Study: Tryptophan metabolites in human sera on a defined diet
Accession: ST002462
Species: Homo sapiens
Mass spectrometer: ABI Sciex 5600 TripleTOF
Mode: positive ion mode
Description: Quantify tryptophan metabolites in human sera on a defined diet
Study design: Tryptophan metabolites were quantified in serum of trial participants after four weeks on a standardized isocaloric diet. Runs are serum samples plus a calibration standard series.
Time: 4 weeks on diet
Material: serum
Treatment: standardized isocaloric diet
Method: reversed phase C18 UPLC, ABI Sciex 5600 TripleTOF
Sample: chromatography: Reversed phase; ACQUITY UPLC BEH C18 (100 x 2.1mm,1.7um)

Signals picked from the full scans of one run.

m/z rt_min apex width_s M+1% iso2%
335.168 2.84 2.6e2 16 - -
135.958 2.84 2.6e2 30 - -
161.029 2.84 2.6e2 25 - -
271.296 2.84 2.5e2 11 - -
239.266 2.84 2.4e2 14 - -
132.077 2.84 2.2e2 23 - -
162.013 2.84 2.1e2 23 - -
392.338 2.84 2.0e2 14 - -
351.347 2.84 1.9e2 51 - -
113.116 2.84 1.8e2 11 - -
163.093 2.84 1.6e2 11 - -
140.002 2.84 1.5e2 32 - -
86.103 2.84 1.5e2 48 - -
221.143 2.84 1.5e2 39 - -
163.957 2.84 1.4e2 23 - -
115.094 2.84 1.4e2 11 - -
135.129 2.84 1.4e2 9 - -
175.133 2.84 1.2e2 32 - -
201.032 2.84 1.2e2 21 - -
152.084 2.84 1.2e2 37 - -
187.001 2.84 1.2e2 14 - -
172.010 2.84 1.1e2 23 - -
122.092 2.84 1.1e2 44 - -
133.041 2.84 1.1e2 23 - -
131.131 2.84 1.1e2 30 - -
87.051 2.84 1.0e2 25 - -
85.947 2.84 1.0e2 51 - -
127.160 2.84 9.8e1 53 - -
223.092 2.84 9.3e1 16 - -
132.977 2.84 8.0e1 46 - -
243.995 2.84 7.8e1 25 - -
105.080 2.84 6.4e1 23 - -
82.020 2.84 6.0e1 30 - -
100.120 2.88 3.0e2 7 - -
146.132 2.88 1.9e2 21 - -
212.905 2.88 9.1e1 46 - -
147.965 2.88 8.1e1 18 - -
150.089 2.92 7.9e1 9 - -
218.109 2.92 6.8e1 11 - -
258.917 2.99 1.8e2 32 - -
117.068 3.03 1.1e3 7 - -
160.092 3.03 7.3e2 9 - -
115.064 3.03 6.2e2 7 - -
91.062 3.03 5.4e2 9 - -
384.352 3.03 1.2e2 32 - -
168.121 3.03 8.4e1 34 - -
224.091 3.03 7.8e1 14 - -
114.066 3.03 6.1e1 51 - -
225.098 3.07 3.2e2 25 - -
130.098 3.07 3.1e2 9 - -
279.193 3.07 1.0e2 48 - -
113.070 3.07 9.0e1 18 - -
75.050 3.07 6.6e1 57 - -
217.129 3.11 9.9e2 9 - -
195.144 3.11 4.9e2 11 - -
122.107 3.11 2.2e2 16 - -
102.099 3.11 1.8e2 12 - -
227.129 3.11 1.6e2 14 - -
84.087 3.11 1.1e2 12 - -
218.011 3.15 7.7e2 12 - -
90.514 3.15 1.2e2 16 - -
230.131 3.15 8.3e1 18 - -
70.996 3.15 7.8e1 48 - -
134.083 3.15 7.2e1 30 - -
108.055 3.15 7.0e1 23 - -
124.097 3.15 6.5e1 11 - -
142.101 3.18 3.2e2 11 - -
158.097 3.18 2.4e2 21 - -
182.098 3.18 2.2e2 7 - -
157.100 3.18 1.3e2 23 - -
234.009 3.18 1.2e2 16 - -
139.015 3.18 1.0e2 11 - -
185.946 3.18 8.5e1 55 - -
155.123 3.18 6.2e1 23 - -
159.063 3.22 4.4e2 16 - -
121.076 3.22 1.8e2 14 - -
153.071 3.22 1.3e2 37 - -
56.053 3.22 1.1e2 64 - -
127.087 3.22 8.8e1 16 - -
226.104 3.22 6.7e1 18 - -
75.950 3.22 5.8e1 16 - -
239.265 3.22 5.6e1 14 - -
88.083 3.22 5.5e1 23 - -
121.040 3.26 1.7e2 11 - -
165.110 3.26 8.3e1 14 - -
167.088 3.30 1.9e2 28 - -
197.149 3.30 1.9e2 16 - -
221.180 3.30 9.1e1 21 - -
148.949 3.30 6.6e1 39 - -
123.092 3.30 6.6e1 53 - -
245.158 3.30 6.2e1 14 - -
168.118 3.30 6.1e1 18 - -
175.136 3.34 9.1e1 32 - -
207.198 3.34 6.6e1 16 - -
126.104 3.38 5.3e2 14 - -
139.089 3.38 1.4e2 18 - -
223.929 3.41 6.0e1 21 - -
169.115 3.45 7.2e2 9 - -
158.134 3.45 6.2e2 9 - -
142.100 3.45 5.3e2 9 - -
177.967 3.45 3.2e2 14 - -
136.935 3.45 2.4e2 16 - -
270.923 3.45 2.3e2 9 - -
197.938 3.45 2.2e2 39 - -
170.100 3.45 2.1e2 14 - -
288.935 3.45 1.6e2 14 - -
154.139 3.45 1.5e2 11 - -
161.987 3.45 1.4e2 32 - -
141.083 3.45 1.3e2 30 - -
101.069 3.45 1.1e2 16 - -
464.497 3.45 1.1e2 16 - -
238.969 3.45 1.1e2 48 - -
198.097 3.45 1.1e2 37 - -
185.113 3.45 1.0e2 25 - -
230.972 3.45 8.4e1 14 - -
167.124 3.45 8.4e1 28 - -
232.933 3.45 7.3e1 18 - -
219.129 3.45 7.0e1 14 - -
83.055 3.45 6.6e1 34 - -
270.315 3.49 1.5e2 16 - -
116.984 3.49 1.1e2 16 - -
159.131 3.49 8.4e1 9 - -
194.103 3.53 1.6e2 11 - -
183.094 3.53 8.7e1 30 - -
229.241 3.53 6.0e1 32 - -
84.951 3.53 5.6e1 23 - -
367.346 3.57 1.1e2 30 - -
335.166 3.61 1.2e2 18 - -
141.998 3.61 8.3e1 32 - -
208.967 3.64 4.3e2 28 - -
121.039 3.64 3.1e2 11 - -
225.283 3.64 2.1e2 30 - -
225.983 3.64 1.8e2 25 - -
293.887 3.64 1.7e2 14 - -
223.932 3.64 1.5e2 39 - -
239.118 3.64 1.4e2 28 - -
465.503 3.64 1.2e2 28 - -
383.343 3.64 1.2e2 78 - -
223.087 3.64 1.1e2 14 - -
146.075 3.64 9.4e1 14 - -
177.073 3.64 7.9e1 28 - -
133.042 3.64 7.6e1 34 - -
127.985 3.64 6.5e1 18 - -
125.998 3.64 6.2e1 14 - -
75.049 3.64 6.1e1 46 - -
211.134 3.64 5.9e1 18 - -
144.974 3.64 5.9e1 25 - -
82.020 3.64 5.6e1 64 - -
100.084 3.68 1.0e3 9 - -
155.019 3.68 2.9e2 14 - -
72.086 3.68 2.2e2 9 - -
128.082 3.68 2.0e2 46 - -
146.095 3.68 1.2e2 14 - -
158.019 3.68 1.1e2 18 - -
215.040 3.68 9.4e1 34 - -
355.155 3.68 9.2e1 18 - -
135.130 3.68 8.6e1 53 - -
239.264 3.68 7.8e1 18 - -
239.177 3.76 1.0e3 14 - -
132.115 3.76 3.1e2 7 - -
147.058 3.76 2.4e2 11 - -
241.184 3.76 1.4e2 12 - -
107.058 3.76 1.4e2 14 - -
358.246 3.76 1.1e2 9 - -
95.056 3.76 1.1e2 30 - -
114.065 3.76 7.2e1 41 - -
85.001 3.76 6.4e1 34 - -
210.947 3.80 9.6e2 9 - -
186.078 3.80 8.2e2 28 - -
164.088 3.80 7.1e2 11 - -
136.075 3.80 5.7e2 12 - -
213.138 3.80 5.1e2 14 - -
123.067 3.80 4.0e2 23 - -
182.101 3.80 3.6e2 18 - -
241.281 3.80 3.6e2 37 - -
177.967 3.80 3.4e2 9 - -
127.051 3.80 3.1e2 14 - -
220.207 3.80 2.9e2 9 - -
220.137 3.80 2.9e2 44 - -
303.922 3.80 2.8e2 18 - -
107.960 3.80 2.8e2 12 - -
275.922 3.80 2.7e2 92 - -
123.129 3.80 2.6e2 14 - -
212.999 3.80 2.6e2 12 - -
171.015 3.80 2.2e2 41 - -
288.934 3.80 2.2e2 16 - -
86.103 3.80 2.2e2 12 - -
200.096 3.80 2.0e2 23 - -
187.981 3.80 2.0e2 14 - -
309.877 3.80 2.0e2 23 - -
193.941 3.80 2.0e2 16 - -
268.997 3.80 1.9e2 12 - -
293.883 3.80 1.9e2 9 - -
155.098 3.80 1.9e2 69 - -
351.345 3.80 1.8e2 28 - -
162.015 3.80 1.7e2 32 - -
99.053 3.80 1.6e2 9 - -
155.121 3.80 1.5e2 16 - -
201.979 3.80 1.5e2 46 - -
151.127 3.80 1.5e2 16 - -
